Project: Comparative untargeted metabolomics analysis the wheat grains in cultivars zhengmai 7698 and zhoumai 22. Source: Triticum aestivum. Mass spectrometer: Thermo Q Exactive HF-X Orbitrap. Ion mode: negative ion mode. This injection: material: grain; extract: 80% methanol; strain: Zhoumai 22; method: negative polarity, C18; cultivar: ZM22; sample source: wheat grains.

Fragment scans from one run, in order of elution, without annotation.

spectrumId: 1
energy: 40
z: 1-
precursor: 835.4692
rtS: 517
mz_array: [65.9922, 79.1147, 221.7437, 244.0727, 300.9817, 301.0368, 402.7601, 603.6080, 640.0850]
intensity_array: [228, 207, 505, 252, 999, 270, 276, 265, 283]

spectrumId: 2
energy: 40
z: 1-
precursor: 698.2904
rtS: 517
mz_array: [85.0441, 97.9273, 112.9858, 300.9692, 301.0109, 381.4536]
intensity_array: [360, 328, 999, 932, 809, 450]

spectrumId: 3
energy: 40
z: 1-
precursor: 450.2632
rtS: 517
mz_array: [78.9579, 96.9690, 110.9755, 152.9971, 171.0076, 196.0392, 253.2173, 271.8900, 301.0063, 450.2628]
intensity_array: [583, 52, 58, 152, 170, 55, 747, 52, 269, 999]

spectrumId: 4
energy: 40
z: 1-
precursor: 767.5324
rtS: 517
mz_array: [197.9862, 221.7475, 255.2361, 277.2213, 279.2321, 297.1834, 300.9364, 300.9968, 392.7570]
intensity_array: [227, 298, 303, 687, 999, 197, 199, 856, 216]

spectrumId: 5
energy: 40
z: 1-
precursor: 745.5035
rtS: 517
mz_array: [78.9579, 96.9689, 152.9949, 171.0074, 213.7815, 213.8077, 255.2330, 279.2009, 279.2330, 294.7394, 300.9665, 301.0079, 397.2270, 416.4713, 572.8978, 745.5058]
intensity_array: [163, 29, 153, 30, 230, 143, 469, 37, 999, 27, 49, 71, 21, 23, 25, 211]

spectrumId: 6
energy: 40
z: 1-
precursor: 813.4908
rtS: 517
mz_array: [115.8360, 255.2361, 279.2370, 300.9687, 301.0127, 405.6563, 459.3957, 710.5370]
intensity_array: [209, 287, 873, 806, 999, 228, 229, 625]

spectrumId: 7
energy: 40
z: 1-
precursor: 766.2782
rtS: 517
mz_array: [54.0450, 95.8686, 287.8950, 300.9807]
intensity_array: [195, 262, 246, 999]

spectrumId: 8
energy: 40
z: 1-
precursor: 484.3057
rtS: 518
mz_array: [75.0726, 183.1999, 221.8979, 300.9953, 305.2458, 312.2907]
intensity_array: [86, 88, 87, 668, 81, 999]

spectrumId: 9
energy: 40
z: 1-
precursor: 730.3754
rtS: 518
mz_array: [78.0496, 272.0923, 300.9740, 301.0163, 354.9368, 710.6038]
intensity_array: [151, 249, 999, 415, 171, 451]

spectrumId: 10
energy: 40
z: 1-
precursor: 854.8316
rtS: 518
mz_array: [221.7549, 300.9299, 300.9964, 301.0553, 409.4118, 578.3442, 710.5358]
intensity_array: [203, 240, 999, 242, 214, 248, 279]

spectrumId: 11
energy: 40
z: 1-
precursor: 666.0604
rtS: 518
mz_array: [62.0505, 74.0054, 74.0099, 87.9750, 99.9248, 109.9332, 184.0398, 193.0665, 198.2008, 221.0611, 248.0508, 249.0565, 300.9718, 301.0148, 666.0604]
intensity_array: [14, 30, 34, 15, 57, 22, 226, 30, 17, 56, 18, 21, 55, 39, 999]

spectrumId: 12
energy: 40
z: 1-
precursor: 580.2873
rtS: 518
mz_array: [75.9447, 101.9854, 112.9844, 180.9494, 214.7536, 214.7747, 249.8437, 300.9980, 318.2459, 387.9294, 446.7608, 504.1055, 531.0867]
intensity_array: [76, 74, 878, 73, 85, 999, 75, 259, 72, 71, 70, 71, 72]

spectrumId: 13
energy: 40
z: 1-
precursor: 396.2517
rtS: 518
mz_array: [78.9579, 193.8187, 205.1135, 300.9877, 396.2519]
intensity_array: [999, 37, 40, 181, 607]

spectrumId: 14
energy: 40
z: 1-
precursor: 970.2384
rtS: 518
mz_array: [125.9187, 286.0940, 300.9873, 460.0043, 710.3959, 750.9936, 792.2129]
intensity_array: [123, 140, 999, 155, 301, 153, 167]

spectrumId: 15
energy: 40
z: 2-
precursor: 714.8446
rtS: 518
mz_array: [102.7474, 115.9058, 125.6862, 138.4402, 152.9945, 154.4107, 187.0766, 219.7292, 255.2336, 261.9949, 279.2334, 281.2473, 300.9656, 301.0075, 359.3886, 710.1163]
intensity_array: [132, 129, 165, 162, 290, 140, 145, 158, 999, 158, 654, 228, 243, 863, 146, 336]

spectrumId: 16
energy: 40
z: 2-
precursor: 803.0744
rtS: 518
mz_array: [112.8825, 168.0422, 178.9617, 255.2336, 279.2332, 300.9960, 336.8986, 389.1458, 742.5399, 743.5470, 756.0731, 803.0727, 1449.7893]
intensity_array: [39, 72, 40, 456, 952, 359, 44, 49, 801, 108, 159, 999, 52]

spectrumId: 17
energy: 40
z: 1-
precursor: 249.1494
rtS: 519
mz_array: [112.9845, 180.9725, 205.1593, 249.1496]
intensity_array: [999, 38, 120, 251]

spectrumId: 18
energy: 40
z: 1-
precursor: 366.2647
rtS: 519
mz_array: [88.0399, 92.8743, 103.8590, 104.1026, 298.2470, 300.9973]
intensity_array: [148, 110, 98, 125, 671, 999]

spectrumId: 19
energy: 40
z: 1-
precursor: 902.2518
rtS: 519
mz_array: [300.9683, 301.0121, 521.9219, 702.9460, 709.5975]
intensity_array: [930, 999, 366, 260, 508]

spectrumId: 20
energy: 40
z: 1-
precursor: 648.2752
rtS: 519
mz_array: [100.9089, 300.9710, 301.0137, 337.1789]
intensity_array: [200, 999, 848, 253]

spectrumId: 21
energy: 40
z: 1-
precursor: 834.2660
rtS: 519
mz_array: [103.9908, 255.2351, 300.9848, 313.2639, 496.7612, 544.9633, 552.1265, 710.8781]
intensity_array: [128, 149, 999, 122, 122, 127, 121, 327]

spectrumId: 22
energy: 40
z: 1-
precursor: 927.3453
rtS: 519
mz_array: [66.9749, 76.0443, 201.1729, 301.0064, 325.3498, 832.3082]
intensity_array: [213, 234, 234, 999, 227, 245]

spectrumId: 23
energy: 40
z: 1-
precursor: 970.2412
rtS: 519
mz_array: [116.9585, 174.9005, 233.7524, 276.2937, 300.9867, 710.6030]
intensity_array: [134, 134, 128, 144, 999, 309]

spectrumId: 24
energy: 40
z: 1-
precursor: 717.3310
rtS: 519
mz_array: [64.0228, 104.0247, 112.9848, 300.9728, 301.0107, 421.6643, 573.3531]
intensity_array: [418, 591, 551, 999, 901, 450, 526]

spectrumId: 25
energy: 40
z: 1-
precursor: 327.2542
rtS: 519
mz_array: [102.9487, 146.9397, 190.9299, 265.2547, 300.9915, 306.9814, 309.2434, 327.2547]
intensity_array: [95, 139, 82, 168, 261, 34, 544, 999]

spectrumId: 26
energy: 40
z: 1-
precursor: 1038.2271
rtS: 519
mz_array: [221.7442, 235.0376, 300.9442, 301.0022, 710.5031, 969.3433]
intensity_array: [464, 224, 319, 999, 225, 271]

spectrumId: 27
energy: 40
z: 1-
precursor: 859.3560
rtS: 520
mz_array: [112.9861, 300.9816, 301.0222, 533.8563, 709.7869]
intensity_array: [451, 999, 292, 153, 335]

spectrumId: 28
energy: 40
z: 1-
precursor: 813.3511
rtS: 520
mz_array: [255.2341, 279.2363, 300.9696, 301.0134, 316.1707, 397.1463, 627.6165, 710.3449, 790.7604]
intensity_array: [295, 756, 999, 821, 209, 255, 207, 618, 224]

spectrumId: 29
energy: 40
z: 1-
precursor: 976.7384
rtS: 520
mz_array: [78.9585, 175.8625, 246.8507, 255.0431, 255.2329, 279.2325, 300.9640, 301.0074, 474.5049, 709.8984, 710.0331, 976.7421]
intensity_array: [231, 78, 83, 85, 423, 999, 227, 441, 92, 165, 156, 646]

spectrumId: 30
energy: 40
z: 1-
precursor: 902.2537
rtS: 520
mz_array: [217.9350, 225.1221, 240.7797, 300.9774, 324.7470, 592.7112, 614.4320, 655.5189, 709.9088]
intensity_array: [193, 207, 181, 999, 203, 249, 204, 260, 566]
